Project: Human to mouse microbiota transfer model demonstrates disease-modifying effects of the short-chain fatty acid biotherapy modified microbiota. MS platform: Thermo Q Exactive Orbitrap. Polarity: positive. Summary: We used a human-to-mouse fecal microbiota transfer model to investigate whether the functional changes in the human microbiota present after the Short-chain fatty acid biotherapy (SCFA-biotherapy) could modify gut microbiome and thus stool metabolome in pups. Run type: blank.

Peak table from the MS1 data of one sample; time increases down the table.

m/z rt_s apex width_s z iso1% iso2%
411.1563 701 9.3e4 10 - - -
873.8037 701 7.5e4 6 - - -
277.7315 702 1.5e5 66 - - -
294.2189 702 1.2e5 15 - - -
120.0658 702 1.2e5 27 - - -
187.9455 702 9.3e4 11 - - -
696.8222 702 9.2e4 8 - - -
182.0819 702 8.3e4 20 - - -
157.1167 702 8.1e4 8 - - -
679.4514 702 8.0e4 9 - - -
114.0664 703 1.0e5 9 - - -
194.1092 703 1.0e5 34 - - -
210.1360 703 9.3e4 8 - - -
128.1073 703 9.2e4 7 - - -
157.0976 703 8.7e4 23 - - -
229.1552 703 8.2e4 7 - - -
570.8078 704 1.1e5 64 - - -
120.1022 704 9.5e4 22 - - -
195.1136 704 9.2e4 36 - - -
466.8458 705 1.5e5 26 - - -
244.2023 705 1.2e5 31 - - -
698.7910 705 1.2e5 14 - - -
227.1395 705 1.1e5 16 - - -
187.1273 705 1.1e5 52 - - -
207.1362 705 9.7e4 5 - - -
202.1080 705 8.5e4 13 - - -
198.1243 706 1.0e5 18 - - -
226.1302 706 1.0e5 15 - - -
166.0649 706 9.3e4 41 - - -
146.1717 706 9.2e4 22 - - -
228.2329 706 8.0e4 17 - - -
413.7917 707 1.2e5 29 - - -
147.9841 707 9.6e4 13 - - -
142.0979 707 9.3e4 12 - - -
99.0554 707 8.2e4 8 - - -
112.0760 707 7.7e4 8 - - -
340.2041 708 1.8e5 22 - - -
313.1762 708 1.2e5 19 - - -
937.7746 708 1.1e5 4 - - -
760.7894 708 1.0e5 19 - - -
182.1544 708 9.0e4 10 - - -
183.1018 708 8.5e4 6 - - -
317.1724 709 1.3e5 8 - - -
579.8657 709 1.1e5 13 - - -
354.2399 709 1.0e5 9 - - -
135.0443 709 9.7e4 14 - - -
144.1022 709 8.7e4 4 - - -
210.0879 709 8.4e4 8 - - -
280.1643 709 8.4e4 8 - - -
193.1345 709 7.6e4 5 - - -
128.9723 710 2.1e5 11 - - -
340.3388 710 1.9e5 7 - - -
103.1231 710 1.3e5 93 - - -
559.8574 710 1.2e5 33 - - -
679.5728 710 1.0e5 35 - - -
246.0976 710 8.2e4 12 - - -
238.1442 710 8.1e4 5 - - -
133.0651 710 7.9e4 8 - - -
895.7856 711 1.6e5 19 - - -
181.1342 711 1.5e5 25 - - -
398.8723 711 1.3e5 22 - - -
161.0915 711 1.3e5 17 - - -
373.2585 711 9.6e4 10 - - -
132.1185 711 9.1e4 6 - - -
235.9226 711 8.9e4 6 - - -
130.1342 711 8.0e4 17 - - -
211.1445 712 1.1e5 17 - - -
398.2295 712 9.1e4 12 - - -
238.1809 712 8.8e4 8 - - -
174.1607 712 7.9e4 7 - - -
149.1177 713 1.1e5 37 - - -
528.8543 713 1.0e5 6 - - -
266.1241 713 1.0e5 9 - - -
125.0712 713 9.0e4 49 - - -
168.0765 713 8.2e4 17 - - -
462.3498 714 1.5e5 15 - - -
118.0501 714 1.1e5 24 - - -
171.1208 714 1.0e5 35 - - -
332.8694 714 9.1e4 13 - - -
300.7067 715 1.9e5 23 - - -
111.0443 715 1.4e5 25 - - -
1074.7372 715 1.2e5 26 - - -
256.1285 715 1.1e5 28 - - -
90.0551 715 1.0e5 13 - - -
106.0864 715 9.9e4 41 - - -
413.8614 715 9.2e4 18 - - -
685.8294 715 1.5e5 8 - - -
210.1123 715 1.4e5 156 - - -
131.0818 715 1.1e5 22 - - -
113.0712 715 1.1e5 83 - - -
157.1169 715 9.1e4 6 - - -
200.0926 715 9.1e4 17 - - -
187.1447 715 8.8e4 15 - - -
255.1458 716 2.0e5 134 - - -
206.1031 716 8.9e4 6 - - -
128.1436 716 8.4e4 9 - - -
352.7551 717 1.1e5 9 - - -
365.2063 717 1.0e5 18 - - -
179.1073 717 8.6e4 7 - - -
197.1292 718 1.1e5 18 - - -
184.1451 718 9.6e4 10 - - -
142.0979 718 9.4e4 11 - - -
431.1826 718 8.6e4 5 - - -
147.1631 718 8.4e4 10 - - -
128.9458 719 1.8e5 5 - - -
105.0741 719 1.7e5 50 - - -
270.1327 719 1.3e5 18 - - -
499.3290 719 8.3e4 8 - - -
340.1793 720 1.8e5 7 - - -
242.1866 720 8.8e4 17 - - -
138.0553 720 8.6e4 5 - - -
621.8571 721 2.0e5 44 - - -
789.8221 721 1.2e5 10 - - -
212.0179 721 1.1e5 8 - - -
235.1183 721 1.1e5 55 - - -
252.9164 721 9.7e4 21 - - -
210.1364 721 9.6e4 7 - - -
258.1094 721 9.6e4 11 - - -
251.1616 721 9.5e4 19 - - -
140.9975 721 9.2e4 6 - - -
808.7964 721 9.0e4 7 - - -
99.0554 721 9.0e4 11 - - -
261.1217 722 1.0e5 16 - - -
244.1296 722 1.0e5 14 - - -
227.1397 722 9.9e4 8 - - -
801.8132 722 9.8e4 9 - - -
256.1179 722 9.1e4 5 - - -
612.8367 722 8.8e4 12 - - -
280.1639 722 7.6e4 7 - - -
208.1338 723 2.2e5 145 - - -
413.7910 723 1.1e5 21 - - -
271.0605 723 9.7e4 7 - - -
601.8470 724 2.1e5 29 - - -
250.1897 724 1.3e5 45 - - -
266.1243 724 1.2e5 18 - - -
682.5197 724 1.2e5 6 - - -
193.1344 724 9.7e4 38 - - -
477.3328 724 9.5e4 22 - - -
206.1028 724 9.0e4 10 - - -
124.0042 724 8.6e4 7 - - -
336.2286 724 8.5e4 13 - - -
528.8554 725 1.1e5 8 - - -
398.2293 725 9.4e4 20 - - -
226.1305 725 8.8e4 15 - - -
262.1441 726 1.3e5 44 - - -
174.1606 726 1.2e5 34 - - -
194.1092 726 1.1e5 11 - - -
173.1290 726 1.0e5 33 - - -
245.1504 726 9.9e4 27 - - -
453.4101 727 1.6e5 76 - - -
212.1380 727 1.5e5 8 - - -
171.1860 727 1.3e5 52 - - -
212.1835 727 1.0e5 13 - - -
186.9127 727 9.7e4 11 - - -
224.1763 727 9.7e4 8 - - -
166.0971 727 9.5e4 21 - - -
88.0758 728 2.6e5 121 - - -
1030.7763 728 1.6e5 66 - - -
926.7860 728 1.4e5 36 - - -
138.0553 728 1.1e5 16 - - -
257.1004 728 1.0e5 101 - - -
570.8070 728 9.2e4 8 - - -
142.1227 728 8.9e4 11 - - -
217.0981 728 8.5e4 10 - - -
226.1808 728 8.3e4 10 - - -
171.1020 728 8.0e4 10 - - -
340.1806 729 2.3e5 5 - - -
133.1168 729 1.8e5 35 - - -
204.0884 729 1.3e5 34 - - -
137.0713 729 1.2e5 36 - - -
129.1025 729 1.2e5 74 - - -
454.3814 729 1.0e5 14 - - -
118.0501 729 9.4e4 11 - - -
211.1095 729 9.1e4 15 - - -
462.3507 730 1.6e5 31 - - -
181.1343 730 1.0e5 18 - - -
187.1082 730 1.0e5 8 - - -
182.1544 730 7.7e4 12 - - -
192.1292 730 7.6e4 10 - - -
340.3277 730 2.3e5 8 - - -
359.1832 730 1.7e5 135 - - -
696.8185 730 1.1e5 6 - - -
215.1042 730 9.4e4 28 - - -
150.0272 730 8.2e4 5 - - -
293.1802 731 1.2e5 21 - - -
233.1395 731 9.6e4 11 - - -
121.9664 731 9.1e4 6 - - -
431.1822 731 8.7e4 6 - - -
134.0815 732 1.4e5 84 - - -
120.0658 732 1.0e5 25 - - -
462.8511 732 9.7e4 7 - - -
238.1441 732 8.9e4 24 - - -
372.2498 733 1.4e5 19 - - -
937.7763 733 1.2e5 21 - - -
413.8619 733 1.0e5 13 - - -
221.1174 733 9.4e4 7 - - -
90.0552 733 8.9e4 8 - - -
116.0821 734 2.4e5 51 - - -
215.1145 734 2.0e5 121 - - -
465.1874 734 1.2e5 14 - - -
